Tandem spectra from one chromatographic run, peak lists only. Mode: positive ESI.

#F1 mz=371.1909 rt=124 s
strong (>30%): 371.190
medium (5-30%): 149.053 163.077 172.082 179.051 207.792 208.088 224.108 242.093 253.099 304.216 306.024 312.195 323.071

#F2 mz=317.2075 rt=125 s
strong (>30%): 149.057 150.061
medium (5-30%): 105.028 172.127 201.109 218.101 233.053 268.003 270.021 281.110 293.137 299.072 315.120 317.210

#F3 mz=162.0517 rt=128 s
strong (>30%): 162.051
medium (5-30%): 92.936 105.035 116.045 123.961 132.988 147.065

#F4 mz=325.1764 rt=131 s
strong (>30%): 325.176
medium (5-30%): 207.113 225.122
weak (<5%): 123.036 161.089 171.948 208.071 220.119 226.127 253.033 288.132 302.058 303.157 323.153

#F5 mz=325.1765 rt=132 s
strong (>30%): 325.175
medium (5-30%): 207.112 212.119 302.042
weak (<5%): 77.032 127.053 136.073 140.103 191.101 193.066 280.170 304.342 312.062 323.168

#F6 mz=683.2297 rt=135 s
strong (>30%): 337.106 338.108 365.132
medium (5-30%): 335.114 337.068 338.043 354.030 366.136 367.132 519.149 578.665 615.264 641.571 666.192

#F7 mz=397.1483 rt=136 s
strong (>30%): 337.107 397.149
medium (5-30%): 83.041 166.044 185.052 199.078 233.142 235.093 246.976 269.045 274.092 303.179 345.143 351.199

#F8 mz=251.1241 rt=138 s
strong (>30%): 251.123
medium (5-30%): 115.033 152.080 181.116 185.130 192.103 208.018 208.075 219.073 223.095 229.055 230.114 234.950 235.105

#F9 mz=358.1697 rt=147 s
strong (>30%): 358.167
medium (5-30%): 120.063 126.085 140.032 164.082 182.078 183.088 193.128 222.159 225.044 229.095 245.141 261.021 269.081

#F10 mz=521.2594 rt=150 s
strong (>30%): 521.257
medium (5-30%): 197.093 229.050 260.054 280.105 294.158 312.145 337.109 357.072 366.210 433.219 496.126 502.507 509.665

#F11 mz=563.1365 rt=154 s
strong (>30%): 337.106 563.137
medium (5-30%): 180.057 237.070 249.118 265.142 304.153 305.148 338.112 365.088 366.078 409.208 487.132 561.274

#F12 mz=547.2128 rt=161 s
strong (>30%): 337.102 547.214
medium (5-30%): 144.013 261.118 336.116 338.107 339.116 402.201 444.045 453.075 483.019 487.081 533.176 545.205

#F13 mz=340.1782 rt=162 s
strong (>30%): 338.108 340.178
medium (5-30%): 105.031 139.089 163.068 176.028 180.114 181.045 196.064 252.043 276.239 310.177 337.107 338.167

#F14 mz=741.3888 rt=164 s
strong (>30%): 741.390
medium (5-30%): 139.073 201.130 330.102 338.101 346.878 430.152 441.162 488.228 537.249 661.547 679.418 691.179 699.253

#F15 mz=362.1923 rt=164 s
strong (>30%): 362.193
medium (5-30%): 163.072 193.062 222.058 254.918 299.156 311.096 360.219
weak (<5%): 119.080 258.020 263.922 270.090 319.049 326.165

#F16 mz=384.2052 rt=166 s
strong (>30%): 384.204
medium (5-30%): 133.083 382.204
weak (<5%): 89.056 122.014 165.066 181.084 201.088 223.140 294.127 312.997 323.119 330.832 373.716

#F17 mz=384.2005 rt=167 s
strong (>30%): 127.110 177.106 180.101 186.111 212.112 289.150 291.053 304.172 309.187 323.145 361.027 381.699 382.134 382.194

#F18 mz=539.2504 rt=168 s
strong (>30%): 414.166
medium (5-30%): 180.099 337.105 415.168 539.253
weak (<5%): 182.095 248.087 291.166 308.154 341.203 364.163 416.172 536.279 537.243

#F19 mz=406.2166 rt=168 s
strong (>30%): 406.218
medium (5-30%): 166.086 368.671 404.213
weak (<5%): 80.050 164.069 190.080 275.812 277.014 289.147 313.080 365.097 375.105 404.252

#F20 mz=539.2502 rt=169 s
strong (>30%): 414.167
medium (5-30%): 180.099 415.170 416.181 539.249
weak (<5%): 229.147 248.092 249.095 293.186 351.208 384.154 397.138 417.172 481.168

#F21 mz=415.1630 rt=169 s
strong (>30%): 245.070 263.081 415.168
medium (5-30%): 102.067 168.102 201.124 227.059 228.054 239.126 267.052 301.058 331.123 367.174 413.213

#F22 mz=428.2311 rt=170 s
strong (>30%): 428.231
medium (5-30%): 89.054 180.100 426.217
weak (<5%): 125.081 150.067 171.011 232.142 267.062 305.127 400.937 417.234 425.726 425.801

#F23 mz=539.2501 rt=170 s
strong (>30%): 180.100 414.164 415.171
medium (5-30%): 122.058 205.903 217.058 235.067 248.099 327.116 335.023 337.105 416.178 521.218 539.256

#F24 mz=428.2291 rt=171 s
strong (>30%): 428.231
medium (5-30%): 89.053 144.071 155.040 155.099 179.076 188.096 189.027 199.121 301.116 303.143 316.215 375.709 387.075

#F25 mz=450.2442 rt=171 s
strong (>30%): 450.244
medium (5-30%): 447.238 448.234
weak (<5%): 89.057 123.089 133.083 181.046 220.134 233.071 298.229 439.256 439.306 439.773 447.737

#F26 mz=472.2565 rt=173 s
strong (>30%): 472.257
medium (5-30%): 166.087 188.100 347.174 469.758
weak (<5%): 89.056 177.123 230.149 285.027 296.149 411.428 425.099 469.262 470.241

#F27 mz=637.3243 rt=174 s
strong (>30%): 637.325
medium (5-30%): 343.168 344.171 469.257 633.833 634.328 635.308
weak (<5%): 89.057 323.129 323.152 345.172 470.259 512.238 513.238

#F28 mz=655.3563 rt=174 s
strong (>30%): 331.204 337.105 338.106 655.349
medium (5-30%): 133.084 206.113 208.131 322.111 332.202 333.208 491.719 531.228 652.859 653.342

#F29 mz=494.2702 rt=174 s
strong (>30%): 494.272
medium (5-30%): 134.089 313.101
weak (<5%): 129.048 133.081 144.070 151.038 188.099 208.097 245.160 267.123 449.538 483.783 491.761

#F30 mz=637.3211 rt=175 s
strong (>30%): 344.174 637.321
medium (5-30%): 133.083 180.102 275.087 337.102 343.165 366.151 469.256 471.236 513.242 559.617 593.152 634.340

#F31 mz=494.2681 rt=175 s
strong (>30%): 494.267
medium (5-30%): 127.106 151.036 180.098 194.976 232.128 239.144 273.154 281.142 336.151 459.168 474.220 491.220 491.258

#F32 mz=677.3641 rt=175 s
strong (>30%): 337.103 365.133 677.363
medium (5-30%): 87.038 177.114 180.109 306.026 337.200 338.116 366.140 674.348 674.854 675.226 675.360

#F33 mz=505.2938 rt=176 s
strong (>30%): 133.081 144.073 267.049 285.067 295.051 313.061
medium (5-30%): 89.052 155.091 166.091 188.102 199.125 233.081 313.100 459.130

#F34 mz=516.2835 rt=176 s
strong (>30%): 516.285
medium (5-30%): 131.055 133.083 277.146 305.144 307.157 437.182 457.537 463.259 472.228 486.564 513.276 513.771 514.274

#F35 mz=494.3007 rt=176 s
strong (>30%): 267.053 285.063 303.032 459.135
medium (5-30%): 133.082 177.107 179.000 197.008 206.081 215.023 249.040 285.019 301.088 305.031

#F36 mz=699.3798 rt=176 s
strong (>30%): 699.378
medium (5-30%): 226.123 233.069 254.148 301.096 374.235 383.201 385.025 493.184 494.961 634.638 696.373 696.869 696.913

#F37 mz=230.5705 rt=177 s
strong (>30%): 105.028 197.010 215.021
medium (5-30%): 106.031 149.058 150.059 160.988 163.027 178.997 181.034 198.010 207.053 216.028 225.066

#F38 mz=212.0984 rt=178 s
strong (>30%): 149.057
medium (5-30%): 105.028 150.060
weak (<5%): 106.033

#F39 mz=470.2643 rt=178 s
strong (>30%): 345.181 470.267
medium (5-30%): 261.105
weak (<5%): 106.030 131.080 149.057 180.098 233.071 276.991 285.167 287.068 346.172 347.188 467.232

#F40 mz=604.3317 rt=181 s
strong (>30%): 604.335
medium (5-30%): 133.080 144.074 196.090 261.116 298.125 302.120 305.175 313.123 490.209 558.313 562.328 571.327 593.865

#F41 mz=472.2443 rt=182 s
strong (>30%): 180.099 303.171 346.124 347.157 472.249
medium (5-30%): 166.082 241.139 267.168 294.191 302.990 336.186 348.159 391.318 462.981

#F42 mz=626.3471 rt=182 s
strong (>30%): 623.030 624.037
medium (5-30%): 89.052 133.081 499.178 502.244 622.032 626.346
weak (<5%): 334.949 477.991 498.177 559.024 604.933 619.258

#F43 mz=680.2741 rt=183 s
strong (>30%): 206.114 278.120 322.113 331.201 332.205
medium (5-30%): 208.128 337.111 365.138 366.138 369.212 447.195 511.205 555.193 556.184

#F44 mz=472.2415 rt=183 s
strong (>30%): 180.102 303.169 347.163
medium (5-30%): 166.083 167.103 196.090 233.083 243.108 267.144 345.144 347.133 376.086 394.192 470.269

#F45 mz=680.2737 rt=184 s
strong (>30%): 206.117 278.121 322.109 331.203 332.201 337.105 365.135 366.137 447.198 555.190 680.274
medium (5-30%): 208.130 323.116 448.204

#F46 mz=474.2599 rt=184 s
strong (>30%): 180.099 474.256
medium (5-30%): 181.104 249.149 293.187 303.169 305.187 326.661 337.101 347.158 472.250
weak (<5%): 335.065 464.486 468.204

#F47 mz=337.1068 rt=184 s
strong (>30%): 337.105
medium (5-30%): 326.158 326.658
weak (<5%): 83.082 126.089 176.101 185.089 229.150 293.152 317.147 317.384 327.158 335.140 335.185

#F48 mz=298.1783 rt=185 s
strong (>30%): 83.079 126.086 298.178
medium (5-30%): 125.085 166.083 170.077 178.084 180.099 197.116 211.114 226.050 268.165 276.064 285.158

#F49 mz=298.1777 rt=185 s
strong (>30%): 126.089 298.176
medium (5-30%): 83.080 106.033 129.052 149.038 152.068 166.079 206.123 254.060 259.165 268.172 276.067 285.160

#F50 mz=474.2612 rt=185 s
strong (>30%): 180.098 474.262
medium (5-30%): 86.089 87.037 130.061 142.929 305.185 326.146 337.654 347.156 381.136 452.273 458.295 468.429

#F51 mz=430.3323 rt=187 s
strong (>30%): 430.336
medium (5-30%): 117.999 137.056 208.202 267.147 304.112 306.125 316.061 370.141 382.112 382.161 385.050 392.135 411.102

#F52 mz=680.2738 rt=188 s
strong (>30%): 331.203
medium (5-30%): 206.116 208.132 278.118 322.114 332.205 333.212 337.100 365.135 405.222 449.212 680.281
weak (<5%): 207.121 280.137

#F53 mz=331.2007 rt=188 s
strong (>30%): 149.057 206.113 208.132 331.202
medium (5-30%): 181.130 207.115 209.144 211.144 221.055 285.030 292.133 301.139 310.879 312.216

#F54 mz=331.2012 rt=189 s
strong (>30%): 149.056 206.115 207.123 208.133 331.201
medium (5-30%): 150.062 151.108 190.125 208.063 209.133 212.140 217.818 274.210 329.185

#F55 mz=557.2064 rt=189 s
strong (>30%): 208.131
medium (5-30%): 169.029 209.135 280.135 311.124 317.191 324.126 327.177 336.231 366.102 374.680 378.190 417.709 533.207

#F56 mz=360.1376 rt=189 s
strong (>30%): 283.090 360.136
medium (5-30%): 140.047 157.071 158.066 163.072 176.049 199.085 229.038 255.098 284.093 300.125 316.147 342.122

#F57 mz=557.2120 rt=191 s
strong (>30%): 208.130
medium (5-30%): 149.057 158.052 209.135 235.101 255.059 264.104 280.175 324.124 325.132 326.128 385.059 393.212 407.078

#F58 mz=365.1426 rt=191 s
strong (>30%): 125.069 162.104 165.091 194.061 225.133 243.091 258.152 284.931 307.048 316.085 322.103 322.999 328.190 363.183

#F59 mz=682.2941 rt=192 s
strong (>30%): 208.132 331.203 333.217
medium (5-30%): 206.116 209.135 293.181 322.109 332.206 334.221 337.105 365.137 366.130 371.239 405.228

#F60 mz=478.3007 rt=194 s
strong (>30%): 380.332 478.298
medium (5-30%): 381.335 398.341 399.348
weak (<5%): 123.039 135.079 180.099 260.125 381.299 410.105 455.686 458.366 475.256

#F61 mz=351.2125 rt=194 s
strong (>30%): 351.217
medium (5-30%): 349.200
weak (<5%): 178.158 179.117 197.052 197.128 225.109 257.037 266.176 286.104 303.139 309.000 316.177 333.207

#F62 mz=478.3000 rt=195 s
strong (>30%): 380.332 478.300
medium (5-30%): 381.331 382.347 398.340 399.348
weak (<5%): 255.074 303.173 307.202 385.127 437.679 441.298 475.738 476.380

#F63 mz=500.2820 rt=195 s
strong (>30%): 500.282
medium (5-30%): 290.063 303.167 304.175 309.121 353.141 376.173 380.333 385.009 437.095 438.710 441.164 497.225 498.299

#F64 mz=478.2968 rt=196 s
strong (>30%): 380.330 382.350 478.299
medium (5-30%): 271.147 334.170 348.159 381.320 381.338 383.352 398.201 398.341 399.335 433.196 444.095

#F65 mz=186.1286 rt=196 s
strong (>30%): 163.113 181.122 186.130
medium (5-30%): 95.014 107.084 125.990 127.090 142.028 145.097 162.095 163.935 164.040 164.115 182.130

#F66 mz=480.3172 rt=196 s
strong (>30%): 382.346
medium (5-30%): 175.032 180.102 210.102 266.988 268.124 305.181 336.114 344.071 371.191 383.354 433.190 441.156 478.295

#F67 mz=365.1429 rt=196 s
strong (>30%): 125.093 167.067 195.064 217.153 224.051 233.073 260.167 307.313 309.216 317.143 344.063 347.203 363.186 363.219

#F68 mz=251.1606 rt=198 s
strong (>30%): 251.161
medium (5-30%): 233.148
weak (<5%): 125.093 136.999 149.123 150.975 173.090 189.017 227.100 227.980 229.106 234.068 238.011 249.144

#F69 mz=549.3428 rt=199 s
strong (>30%): 337.104 549.341
medium (5-30%): 125.091 195.143 293.186 299.179 300.180 338.118 424.256 425.049 425.281 426.273 479.134 547.289

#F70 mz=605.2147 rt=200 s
strong (>30%): 365.135 480.129
medium (5-30%): 102.063 166.080 206.108 261.107 285.052 291.176 315.052 353.232 366.146 431.714 481.133 558.234

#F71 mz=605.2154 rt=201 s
strong (>30%): 315.050 365.138 480.126
medium (5-30%): 166.079 180.097 194.087 316.054 334.946 366.135 424.426 461.561 481.132 601.788 602.322

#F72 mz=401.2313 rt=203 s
strong (>30%): 166.085 180.099 276.146 291.170 303.168 374.205 387.214
medium (5-30%): 126.088 148.112 149.107 254.150 277.151 304.173 399.304

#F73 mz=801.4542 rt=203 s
strong (>30%): 180.098 303.169 499.290 511.290 801.463
medium (5-30%): 209.125 291.170 304.171 305.182 374.206 387.212 500.292 512.296 676.370

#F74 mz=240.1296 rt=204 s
strong (>30%): 163.073
medium (5-30%): 105.029 164.076
weak (<5%): 106.031 165.078

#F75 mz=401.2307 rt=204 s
strong (>30%): 166.085 180.101 276.147 303.168 387.215
medium (5-30%): 148.109 168.097 181.108 209.126 291.170 293.187 304.172 339.697 375.213

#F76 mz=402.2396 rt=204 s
strong (>30%): 166.083 180.100 387.216 388.225
medium (5-30%): 126.087 148.108 168.102 181.106 291.174 293.183 303.174 305.184 343.201 374.205

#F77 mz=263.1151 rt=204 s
strong (>30%): 261.109 263.117
weak (<5%): 93.062 172.060 191.058 214.217 230.040 241.107 245.088 256.073 261.248

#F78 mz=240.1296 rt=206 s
strong (>30%): 163.072
medium (5-30%): 105.029 117.086 164.076
weak (<5%): 99.075 106.030 123.038

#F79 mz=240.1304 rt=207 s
strong (>30%): 163.073
medium (5-30%): 105.028 117.086 164.076
weak (<5%): 99.074 106.030 123.040 165.079

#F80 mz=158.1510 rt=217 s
strong (>30%): 158.150
medium (5-30%): 102.084 106.983 113.081 124.023 124.998 137.073

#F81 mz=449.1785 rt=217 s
strong (>30%): 449.179
medium (5-30%): 160.987 278.074 333.093 381.179 387.686 425.457 431.347 446.243 447.228
weak (<5%): 219.045 251.000 407.052 438.254

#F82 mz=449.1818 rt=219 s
strong (>30%): 449.179
medium (5-30%): 143.125 189.126 213.158 257.186 265.201 269.910 311.149 322.907 327.144 407.054 428.296 429.302 447.306

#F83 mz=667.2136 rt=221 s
strong (>30%): 337.106 353.098
medium (5-30%): 338.110 354.104
weak (<5%): 187.013 355.090 355.110 376.030 410.161 429.223 435.108 485.848 567.293 608.263

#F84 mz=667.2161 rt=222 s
strong (>30%): 337.103 353.100
medium (5-30%): 338.109 354.104
weak (<5%): 236.165 271.176 274.962 298.152 318.684 453.179 527.207 566.607 637.534 651.258

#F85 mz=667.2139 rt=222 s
strong (>30%): 337.105 353.100
medium (5-30%): 338.108 349.897 354.101 354.901 403.065 505.272 522.585 528.668 586.135 620.687 665.368 665.409

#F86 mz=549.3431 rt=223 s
strong (>30%): 180.099 257.165 305.188 337.106
medium (5-30%): 181.103 258.167 299.127 306.192 338.114 378.132 532.830 547.322 547.363 549.344

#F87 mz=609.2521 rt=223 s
strong (>30%): 609.249
medium (5-30%): 143.084 227.146 261.166 280.099 296.101 319.201 337.108 352.936 428.105 489.217 518.035 549.234 606.396

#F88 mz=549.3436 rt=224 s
strong (>30%): 180.100 257.164 305.186 337.104 549.347
medium (5-30%): 134.091 181.104 227.127 258.166 424.263 529.323 547.261 547.338 547.368

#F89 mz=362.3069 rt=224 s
strong (>30%): 163.073 362.303
medium (5-30%): 91.049 127.107 175.125 187.074 195.029 282.951 301.157 305.024 308.810 315.088 316.908 324.071

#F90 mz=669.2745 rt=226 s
strong (>30%): 669.272
medium (5-30%): 166.073 337.103 353.101 369.130 433.184 490.238 501.693 507.228 534.031 609.247 610.277 626.230 667.267

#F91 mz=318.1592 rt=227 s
strong (>30%): 180.101
medium (5-30%): 181.098 206.046 224.061 242.070 243.064
weak (<5%): 97.087 136.115 196.070 205.075 240.050 256.260 305.188 313.180

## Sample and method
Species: Homo sapiens
Acquired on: maXis
Clinical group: healthy
Material: feces
Dataset: DrugMetabolism
Repository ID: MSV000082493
